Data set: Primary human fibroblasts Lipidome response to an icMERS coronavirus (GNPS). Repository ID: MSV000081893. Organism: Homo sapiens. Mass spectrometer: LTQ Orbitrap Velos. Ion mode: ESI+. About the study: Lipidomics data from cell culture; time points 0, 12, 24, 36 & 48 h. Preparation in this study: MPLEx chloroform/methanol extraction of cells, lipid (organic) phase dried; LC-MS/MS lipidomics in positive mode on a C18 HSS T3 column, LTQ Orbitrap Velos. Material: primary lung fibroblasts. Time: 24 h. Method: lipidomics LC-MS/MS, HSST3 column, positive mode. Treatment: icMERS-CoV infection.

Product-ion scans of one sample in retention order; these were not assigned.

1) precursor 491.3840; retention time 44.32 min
peaks = [(473.4493, 100), (431.4243, 14), (435.3163, 14), (455.4700, 10), (433.4375, 8), (445.4953, 8), (474.4712, 8), (417.5054, 6), (483.2418, 6), (459.5120, 5), (434.4639, 4), (392.4284, 3), (463.5264, 3), (403.4177, 3), (123.0983, 3), (151.0826, 3), (449.4585, 3), (253.2257, 3), (265.2480, 3), (405.1513, 3), (337.3556, 2), (252.2616, 2), (137.0575, 2), (309.3756, 2), (193.1734, 2)]

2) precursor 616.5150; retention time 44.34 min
peaks = [(598.5912, 100), (558.5810, 95), (599.5926, 73), (476.4240, 35), (607.5868, 27), (141.1669, 26), (581.4882, 21), (503.6010, 19), (608.2086, 15), (475.5131, 14), (504.4873, 14), (597.9395, 14), (359.2773, 13), (555.6794, 12), (561.1721, 11), (580.5557, 11), (572.6174, 11), (361.1789, 10), (314.1886, 10), (570.7479, 9), (583.1252, 9), (357.2328, 9), (375.0895, 9), (417.2904, 8), (564.4457, 8), (560.2727, 8), (383.3116, 8), (445.5463, 7), (563.6647, 7), (501.4592, 7), (584.4760, 7), (538.8665, 7), (515.5599, 7), (391.4755, 6), (557.4852, 6), (498.5450, 6)]

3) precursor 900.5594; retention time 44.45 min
peaks = [(184.0725, 100), (309.2819, 6), (842.4567, 5), (124.9989, 5), (213.9340, 5), (265.0367, 5), (759.8340, 4), (305.0114, 4), (337.7757, 4), (126.1638, 4), (106.8914, 4)]

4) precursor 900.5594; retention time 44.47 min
peaks = [(842.6299, 100), (882.6759, 33), (715.8357, 33), (287.0031, 23), (815.5719, 18), (841.6555, 17), (809.6949, 16), (813.5802, 15), (883.8462, 14), (783.4774, 9), (798.5859, 8), (763.7277, 8), (714.3662, 6), (840.5978, 6), (843.8168, 6), (606.5437, 5), (812.4927, 5), (735.5380, 5), (870.0662, 5), (686.5161, 5), (809.0895, 5), (503.5703, 5), (349.2420, 4), (587.8887, 4), (554.2832, 4), (640.5327, 4), (391.2950, 4), (635.5853, 4), (659.5922, 4), (742.5765, 4), (875.7810, 4), (776.6173, 4), (766.5432, 3), (549.6149, 3), (658.6017, 3), (527.0807, 3)]

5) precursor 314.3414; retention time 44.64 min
peaks = [(314.3442, 100), (296.3259, 18), (297.2076, 1)]

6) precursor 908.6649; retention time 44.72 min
peaks = [(255.2404, 100), (227.2141, 74), (891.8208, 31), (890.7018, 5), (487.4812, 4), (515.5050, 3), (863.2571, 2), (559.5743, 2), (648.6382, 2), (531.5101, 2)]

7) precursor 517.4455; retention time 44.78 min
peaks = [(405.3745, 100), (363.3871, 15), (502.4845, 14), (445.5017, 4), (499.5803, 3), (406.2841, 3)]

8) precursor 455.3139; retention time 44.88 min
peaks = [(437.4735, 100), (413.4937, 55), (423.5011, 43), (245.1515, 27), (438.4149, 27), (399.3816, 26), (422.3831, 21), (395.3293, 21), (329.3454, 18), (397.3253, 18), (315.2931, 17), (217.2031, 16), (267.1796, 16), (367.3242, 14), (371.2931, 11), (427.4867, 11), (239.2727, 11), (385.4024, 10), (325.3047, 10), (203.1818, 9), (287.2540, 9), (419.4333, 9), (398.3006, 9), (353.3115, 8), (383.4492, 8), (323.2351, 8), (183.1558, 7), (211.2369, 7), (381.3349, 7), (295.2068, 7), (377.4185, 7), (291.2910, 6), (420.4596, 6), (300.3248, 6), (357.2479, 5), (341.3047, 5)]

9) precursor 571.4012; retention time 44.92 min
peaks = [(370.3573, 100), (369.3544, 80), (123.1165, 41), (368.3510, 33), (124.1198, 26), (371.3600, 16), (312.2966, 9), (313.2998, 8), (396.3732, 6), (311.2936, 5), (329.3235, 4), (125.1231, 4), (102.0911, 4), (330.3289, 3), (395.3686, 3)]

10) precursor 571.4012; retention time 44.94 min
peaks = [(370.3752, 100), (369.4061, 86), (368.4113, 40), (553.5468, 18), (371.3526, 15), (554.4814, 7), (552.6322, 6), (515.5245, 5), (562.8483, 5), (312.3723, 4), (313.3458, 4), (452.5201, 4), (329.3694, 3), (527.4943, 3), (513.5335, 3), (451.5389, 3), (330.3843, 2), (450.5504, 2), (396.3870, 2)]

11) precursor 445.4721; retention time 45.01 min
peaks = [(314.3798, 100), (132.1008, 55), (429.1578, 35), (427.4216, 24), (307.2991, 4), (315.1129, 3), (289.3293, 3), (428.4927, 3), (193.1752, 2), (409.4798, 2), (389.3828, 2), (149.0509, 2)]

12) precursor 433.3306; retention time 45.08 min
peaks = [(289.0807, 100), (275.1082, 81), (127.0418, 58), (141.0505, 55), (320.9515, 40), (293.1627, 36), (307.1581, 33), (415.3949, 31), (322.9142, 25), (85.0684, 23), (99.0508, 10), (416.3697, 9), (335.3683, 7), (148.9952, 7), (377.3434, 7), (363.3827, 6), (319.0054, 6), (210.9694, 5), (209.0887, 4), (375.4357, 4), (167.0255, 3), (279.2554, 3), (321.8966, 3), (274.0746, 3), (391.4279, 3), (387.3947, 3), (359.3319, 3), (261.2487, 3), (314.3874, 3), (373.4033, 2), (265.2440, 2), (223.1468, 2), (153.1321, 2)]

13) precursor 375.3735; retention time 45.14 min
peaks = [(357.4543, 100), (189.1276, 27)]

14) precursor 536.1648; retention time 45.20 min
peaks = [(299.0609, 100), (281.0503, 60), (149.0444, 52), (415.0353, 47), (344.9751, 20), (359.0275, 17), (167.0549, 14), (221.0835, 10), (223.0628, 10), (341.0169, 9), (104.1068, 8), (239.0939, 7), (326.9646, 5), (184.0727, 3), (225.0421, 3), (503.1055, 3), (147.0649, 3), (355.0693, 3)]

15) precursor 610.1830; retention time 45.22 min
peaks = [(355.0687, 100), (285.0088, 26), (221.0836, 24), (299.0610, 21), (149.0444, 16), (239.0940, 15), (281.0503, 12), (400.9836, 11), (415.0354, 10), (418.9942, 7), (344.9754, 5), (167.0548, 4), (266.9983, 3), (255.2310, 3), (283.2623, 3), (225.0416, 3), (227.1998, 2), (489.0541, 2)]

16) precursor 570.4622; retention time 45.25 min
peaks = [(369.3548, 100), (123.1166, 56), (370.3577, 53), (368.3514, 48), (124.1199, 23), (570.4610, 17), (312.2969, 16), (311.2937, 11), (102.0911, 6), (313.2997, 6), (395.3701, 6), (329.3236, 4), (396.3731, 3), (125.1230, 2), (328.3202, 2)]

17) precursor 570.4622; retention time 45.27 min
peaks = [(369.4304, 100), (368.4498, 47), (370.4208, 29), (312.3763, 3), (329.3924, 3), (311.3658, 3), (328.3963, 2), (395.4483, 2), (553.5052, 2), (371.2611, 2), (552.3918, 2)]

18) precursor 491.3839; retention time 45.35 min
peaks = [(473.5117, 100), (433.4755, 8), (474.3153, 8), (435.4558, 7), (483.0408, 6), (475.5172, 5), (459.5524, 5), (123.0637, 4), (472.5595, 4), (403.2328, 4), (379.4524, 4), (407.2432, 3), (447.4945, 3), (331.3887, 3), (253.2975, 2), (109.0197, 2), (291.2296, 2), (341.2695, 2), (323.2653, 2)]

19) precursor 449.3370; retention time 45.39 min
peaks = [(431.5060, 100), (393.4386, 13), (413.5023, 12), (123.1634, 11), (391.4244, 10), (432.3977, 7), (430.8678, 5), (433.2216, 5), (389.3780, 5), (417.5131, 5), (165.2120, 5), (109.1007, 4), (151.1697, 4), (289.3536, 4), (309.3472, 3), (335.3206, 3), (347.3660, 3), (317.3581, 3), (291.3524, 2), (290.2743, 2), (191.2272, 2), (379.4542, 2), (247.2878, 2)]

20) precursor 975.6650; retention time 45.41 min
peaks = [(890.7161, 100), (840.5374, 34), (958.6256, 33), (957.7527, 30), (876.9954, 29), (825.8264, 28), (943.8837, 27), (855.2610, 24), (889.5735, 23), (901.5105, 22), (891.5885, 20), (715.7220, 17), (637.5203, 17), (956.9791, 15), (856.6182, 15), (872.7552, 14), (915.6881, 13), (853.6526, 13), (893.6340, 12), (931.4696, 12), (917.6168, 11), (874.6261, 11), (310.3564, 11), (932.6399, 11), (914.9087, 11), (940.7740, 10), (877.6112, 10), (693.5410, 10), (595.1983, 10), (842.7716, 9), (826.8218, 9), (834.6317, 9), (816.7385, 9), (916.5485, 9), (566.5834, 9), (869.6416, 9)]

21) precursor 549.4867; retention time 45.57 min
peaks = [(493.3302, 100), (531.5233, 38), (265.2162, 15), (541.0288, 12), (489.4077, 11), (532.5505, 11), (211.1221, 8), (237.2326, 5), (494.3260, 5), (491.4950, 5), (513.6128, 5), (321.2645, 4), (517.4511, 4), (530.6923, 3), (293.2964, 3), (239.2432, 3), (461.4991, 2), (507.3858, 2)]

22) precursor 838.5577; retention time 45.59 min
peaks = [(184.0727, 100), (655.6182, 21), (207.9975, 20), (779.6049, 10), (146.9815, 9), (653.5388, 9), (631.5632, 6), (185.0748, 6), (319.2902, 5), (124.9980, 4), (625.3968, 4), (425.3704, 4), (143.0769, 3), (306.3468, 3), (499.0450, 3), (145.0329, 3), (111.8472, 3), (522.9736, 3), (514.1376, 3), (266.9202, 3), (399.9707, 3), (118.0431, 3), (167.0302, 3)]

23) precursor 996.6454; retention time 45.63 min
peaks = [(978.8348, 100), (911.7472, 61), (983.0569, 36), (979.7906, 27), (967.9683, 25), (916.9254, 23), (964.9806, 22), (672.8336, 21), (639.4018, 17), (912.6395, 17), (856.7264, 17), (902.7361, 16), (987.6359, 15), (936.9662, 14), (453.4277, 14), (492.7108, 13), (939.3993, 13), (805.2744, 13), (889.8983, 13), (359.3733, 11), (227.2538, 11), (281.2157, 11), (808.9011, 11), (747.5652, 11), (824.8174, 10), (909.7552, 10), (625.8836, 10), (834.7930, 10), (891.7844, 10), (937.6359, 9), (784.6006, 9), (932.9589, 9), (681.5784, 9), (569.8076, 9), (929.4062, 9), (322.3205, 9)]

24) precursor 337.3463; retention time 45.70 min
peaks = [(321.3263, 100), (303.2904, 43), (320.3097, 16), (254.2594, 10), (268.2368, 9), (212.1443, 7), (97.0818, 4), (226.1735, 4), (184.1678, 4), (282.3213, 4), (167.1865, 4), (240.2753, 4), (198.2440, 3), (123.1183, 3), (151.1979, 3), (163.0813, 3), (265.2655, 3), (142.1058, 3), (165.1800, 2), (278.2157, 2), (109.0812, 2)]

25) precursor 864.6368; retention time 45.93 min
peaks = [(255.2058, 100), (227.1547, 67), (509.2937, 40), (847.6960, 35), (463.2110, 15), (846.7133, 6), (805.4517, 5), (515.4301, 4), (487.4523, 4), (540.5485, 3), (255.9381, 2)]

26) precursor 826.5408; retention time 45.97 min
peaks = [(808.6292, 100), (183.9961, 88), (767.6260, 64), (741.5906, 49), (739.6339, 45), (641.6437, 24), (809.7751, 16), (794.6606, 13), (782.7656, 13), (697.7560, 13), (736.7706, 12), (314.3630, 11), (714.8251, 10), (627.7498, 10), (707.0521, 9), (318.1992, 9), (814.4468, 8), (726.9214, 8), (766.5615, 8), (620.6093, 7), (710.5210, 7), (584.4843, 7), (582.6725, 7), (640.7631, 6), (795.3232, 6), (752.5868, 6), (689.4862, 6), (731.3457, 6), (630.6304, 6), (750.5322, 6), (544.4196, 6), (790.7648, 6), (685.6931, 5), (392.1964, 5), (208.0433, 5), (548.5189, 5)]

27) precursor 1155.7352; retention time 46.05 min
peaks = [(1068.7650, 100), (1112.5460, 53), (1137.6255, 53), (889.2721, 34), (1097.4810, 31), (1047.1450, 30), (1057.9908, 30), (377.2849, 30), (876.1161, 30), (793.7080, 26), (821.9458, 25), (595.6024, 24), (679.6356, 24), (481.3651, 24), (887.8369, 24), (886.6039, 23), (959.7653, 21), (768.7697, 20), (1079.0837, 20), (831.6238, 18), (553.6172, 18), (495.3315, 17), (799.4213, 17), (945.8162, 17), (995.9117, 16), (815.6227, 15), (1079.7782, 14), (659.0546, 14), (342.0011, 13), (926.8408, 12), (846.6985, 12), (872.0380, 11), (1126.6517, 11), (943.5453, 10), (585.6094, 9), (751.6282, 5)]

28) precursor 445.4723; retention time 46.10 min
peaks = [(314.3726, 100), (132.1115, 61), (429.1834, 33), (427.4355, 13), (307.2468, 4), (315.1694, 4), (428.3436, 3), (289.3253, 2), (141.1029, 2)]

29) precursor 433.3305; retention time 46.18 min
peaks = [(275.1383, 100), (289.0843, 95), (141.0496, 53), (127.0624, 48), (195.0754, 41), (320.9604, 37), (415.3663, 32), (322.9172, 28), (293.1580, 28), (307.2069, 24), (85.0866, 18), (148.9811, 14), (99.0284, 9), (177.1057, 9), (319.0699, 6), (311.2845, 6), (349.3630, 6), (401.4935, 5), (416.2841, 5), (314.3650, 4), (239.2248, 4), (345.1768, 4), (209.0229, 4), (306.3222, 4), (335.2663, 4), (375.3178, 3), (373.4391, 3), (211.0330, 3), (359.3389, 3), (289.9745, 3), (363.3739, 2), (279.2557, 2), (181.1391, 2), (151.1768, 2)]

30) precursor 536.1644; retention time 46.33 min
peaks = [(299.0608, 100), (281.0503, 65), (149.0443, 52), (415.0352, 49), (344.9752, 21), (359.0274, 17), (167.0549, 14), (221.0835, 11), (223.0628, 11), (341.0167, 9), (239.0941, 6), (326.9641, 5), (225.0418, 4), (104.1068, 4), (503.1049, 4), (147.0651, 4), (355.0686, 3), (184.0725, 2)]

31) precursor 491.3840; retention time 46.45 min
peaks = [(473.5364, 100), (431.4582, 25), (455.4807, 9), (417.4134, 8), (474.4719, 8), (433.4087, 8), (459.4898, 6), (434.5288, 6), (482.9008, 5), (123.0970, 5), (435.3643, 4), (391.3742, 3), (335.4117, 3), (209.2674, 2), (271.2864, 2), (415.4744, 2), (347.4211, 2), (295.3145, 2), (333.4038, 2), (428.4865, 2)]

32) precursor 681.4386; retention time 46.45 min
peaks = [(184.0726, 100), (556.4679, 33), (557.4714, 31), (227.1991, 13), (363.1695, 11), (185.0761, 10), (323.2592, 5), (146.9806, 5), (106.8850, 3), (309.2780, 3), (225.0662, 3), (253.2112, 3), (123.0419, 3), (321.7640, 3), (93.9537, 2), (326.3644, 2), (137.8946, 2), (137.0562, 2), (486.3883, 2), (98.9358, 2)]

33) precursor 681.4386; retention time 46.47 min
peaks = [(556.5884, 100), (557.5820, 89), (663.6463, 83), (625.4647, 37), (623.6753, 26), (664.4772, 24), (607.4965, 22), (184.0896, 21), (621.3690, 20), (227.2434, 20), (662.7558, 18), (453.5157, 15), (635.5880, 14), (363.3664, 12), (540.6702, 12), (645.7411, 11), (551.5384, 11), (493.4230, 10), (665.7878, 10), (185.1129, 10), (253.1558, 9), (419.2426, 9), (583.3831, 8), (327.2994, 8), (617.8378, 8), (537.2031, 7), (605.6252, 7), (377.3696, 7), (369.3149, 7), (591.5310, 7), (322.9546, 6), (477.5639, 6), (393.4059, 6), (569.4487, 6), (606.6207, 6), (649.7427, 6)]

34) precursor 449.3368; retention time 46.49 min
peaks = [(431.4902, 100), (391.4524, 21), (432.4985, 10), (123.0825, 9), (413.4874, 9), (151.1138, 6), (430.8358, 6), (417.4937, 5), (137.0596, 5), (393.4027, 4), (307.3033, 4), (365.4319, 3), (308.2105, 3), (309.3079, 3), (337.3426, 3), (375.4007, 3), (179.2287, 3), (267.3090, 3), (407.4240, 3), (361.4181, 3), (335.3635, 3), (191.2174, 2), (125.0997, 2), (305.3454, 2), (433.4772, 2), (163.1639, 2), (247.1666, 2), (293.3153, 2), (235.2665, 2)]

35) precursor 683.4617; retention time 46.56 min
peaks = [(552.6050, 100), (370.4025, 44), (314.3398, 29), (132.1375, 17), (359.0261, 13), (355.0689, 9), (341.0161, 8), (225.0432, 5), (429.0906, 5), (478.5601, 4), (683.4657, 4), (149.0442, 4), (415.0430, 4), (371.1979, 4), (564.6691, 4), (253.1440, 3), (143.0903, 3), (99.0556, 3), (274.0984, 3), (250.8562, 3), (653.9791, 3), (345.6595, 3), (188.8642, 3), (103.9870, 3), (138.8524, 3), (192.0768, 3), (344.8480, 3), (250.8361, 3)]

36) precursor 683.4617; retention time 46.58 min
peaks = [(552.6923, 100), (665.6330, 48), (623.6169, 17), (666.4678, 16), (624.6641, 13), (314.3907, 12), (664.7770, 11), (625.6179, 10), (609.5006, 9), (622.7060, 7), (493.4377, 7), (563.6238, 6), (371.3572, 5), (535.5118, 5), (594.5763, 5), (550.5439, 5), (279.1135, 5), (311.2787, 5), (579.5637, 5), (627.5967, 4), (585.6786, 4), (545.6094, 4), (581.7117, 4), (558.6717, 4), (255.2052, 4), (620.6503, 4), (365.1370, 4), (477.4779, 4), (646.8196, 4), (416.3213, 4), (355.1284, 4), (607.5132, 3), (325.2897, 3), (495.5679, 3), (575.5179, 3), (653.4258, 3)]

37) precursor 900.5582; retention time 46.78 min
peaks = [(184.0726, 100), (309.2779, 26), (281.2465, 25), (133.0852, 8), (125.0000, 4), (477.1837, 3), (845.2599, 3), (431.4919, 3), (134.9945, 3), (695.8996, 3), (682.1354, 3), (788.9701, 3), (255.1973, 2), (180.7964, 2), (549.4789, 2), (582.6408, 2)]

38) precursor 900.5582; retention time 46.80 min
peaks = [(309.3321, 100), (715.6985, 76), (883.6215, 53), (882.6399, 46), (281.3206, 44), (840.8486, 27), (815.7062, 26), (892.2357, 25), (640.5792, 22), (813.6943, 20), (841.7468, 20), (864.7172, 18), (816.5500, 18), (623.6335, 16), (866.8306, 15), (663.0991, 14), (817.2600, 13), (814.9645, 13), (184.1134, 13), (843.7406, 13), (744.6669, 12), (848.2104, 12), (597.1042, 12), (870.6890, 12), (780.7400, 12), (848.8201, 11), (520.8134, 11), (646.2938, 11), (782.7316, 10), (842.8167, 10), (872.7317, 9), (838.0306, 9), (839.2528, 9), (483.4366, 9), (833.7701, 9), (655.6385, 9)]

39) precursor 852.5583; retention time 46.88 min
peaks = [(765.6023, 100), (286.9918, 31), (834.7129, 30), (793.7792, 29), (835.6371, 18), (794.5792, 9), (766.9257, 9), (817.0454, 8), (667.2728, 7), (789.5275, 7), (792.7324, 7), (711.6559, 7), (808.8422, 6), (647.4819, 6), (586.4674, 6), (840.6139, 6), (725.7494, 6), (610.5829, 5), (722.5780, 5), (184.0814, 5), (767.9146, 4), (549.5306, 4), (572.8809, 4), (754.8469, 4), (597.5446, 4), (622.5564, 4), (752.5839, 4), (798.5785, 4), (776.7444, 4), (553.4808, 4), (308.2643, 4), (820.7366, 4), (558.5478, 3), (740.9382, 3), (578.7953, 3), (706.7545, 3)]

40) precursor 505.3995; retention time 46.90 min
peaks = [(487.4640, 100), (445.4654, 13), (469.5715, 9), (488.5032, 9), (473.4997, 8), (447.4360, 8), (407.3371, 8), (497.1812, 6), (449.3876, 6), (417.3931, 6), (431.4396, 5), (459.5597, 5), (281.0983, 4), (283.2738, 3), (341.0621, 3), (387.4116, 3), (361.3036, 3), (429.4062, 3), (421.6732, 3), (193.0868, 3), (251.2430, 3), (165.1179, 3), (351.3547, 2), (363.3580, 2), (235.2576, 2), (475.7022, 2), (389.4243, 2), (463.5417, 2), (249.2063, 2)]
